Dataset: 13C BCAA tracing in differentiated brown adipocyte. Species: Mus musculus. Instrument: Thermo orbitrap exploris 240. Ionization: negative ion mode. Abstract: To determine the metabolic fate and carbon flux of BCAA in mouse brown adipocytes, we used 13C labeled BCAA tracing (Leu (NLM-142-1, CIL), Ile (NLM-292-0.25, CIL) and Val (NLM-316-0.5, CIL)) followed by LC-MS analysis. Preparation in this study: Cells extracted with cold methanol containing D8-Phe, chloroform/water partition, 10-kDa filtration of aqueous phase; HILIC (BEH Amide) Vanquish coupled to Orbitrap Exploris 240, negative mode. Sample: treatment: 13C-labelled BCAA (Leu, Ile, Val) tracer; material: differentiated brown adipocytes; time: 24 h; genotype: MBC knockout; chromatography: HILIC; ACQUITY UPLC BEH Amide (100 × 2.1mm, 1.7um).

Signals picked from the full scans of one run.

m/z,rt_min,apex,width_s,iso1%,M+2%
551.032,6.45,5.2e7,3,15,3
633.035,6.45,2.6e7,3,20,5
715.039,6.45,1.5e7,3,20,4
345.015,6.45,1.0e7,6,9,3
656.997,6.45,7.8e6,4,20,5
427.018,6.45,7.6e6,5,12,3
574.994,6.45,7.5e6,5,18,5
127.001,6.45,5.6e6,5,3,-
797.042,6.45,5.2e6,3,-,-
739.000,6.45,5.0e6,4,24,-
509.022,6.45,4.8e6,5,16,-
821.003,6.45,4.0e6,3,21,-
291.008,6.45,4.0e6,5,12,-
373.010,6.45,3.2e6,5,13,-
615.995,6.45,2.8e6,4,14,-
879.045,6.45,2.7e6,3,-,-
697.998,6.45,2.5e6,3,10,-
200.054,6.45,2.3e6,4,-,-
727.019,6.45,1.9e6,3,-,-
455.013,6.45,1.8e6,5,16,-
533.992,6.45,1.7e6,5,33,-
780.001,6.45,1.7e6,3,-,-
591.025,6.45,1.6e6,4,16,-
686.018,6.45,1.6e6,3,-,-
645.016,6.45,1.5e6,3,39,-
768.021,6.45,1.4e6,3,-,-
657.498,6.45,1.4e6,3,111,-
791.982,6.45,1.4e6,3,53,-
668.977,6.45,1.3e6,4,-,-
750.981,6.45,1.3e6,3,-,-
70.338,6.45,1.1e6,3,-,-
492.990,6.47,5.0e6,5,14,4
410.987,6.47,3.7e6,6,14,-
181.009,6.47,3.5e6,6,5,-
209.004,6.47,1.5e6,5,-,-
709.979,6.47,1.3e6,5,-,-
202.085,6.47,1.1e6,6,-,-
364.060,6.48,4.9e6,3,-,-
282.057,6.48,4.8e6,3,-,-
446.063,6.48,3.3e6,3,12,-
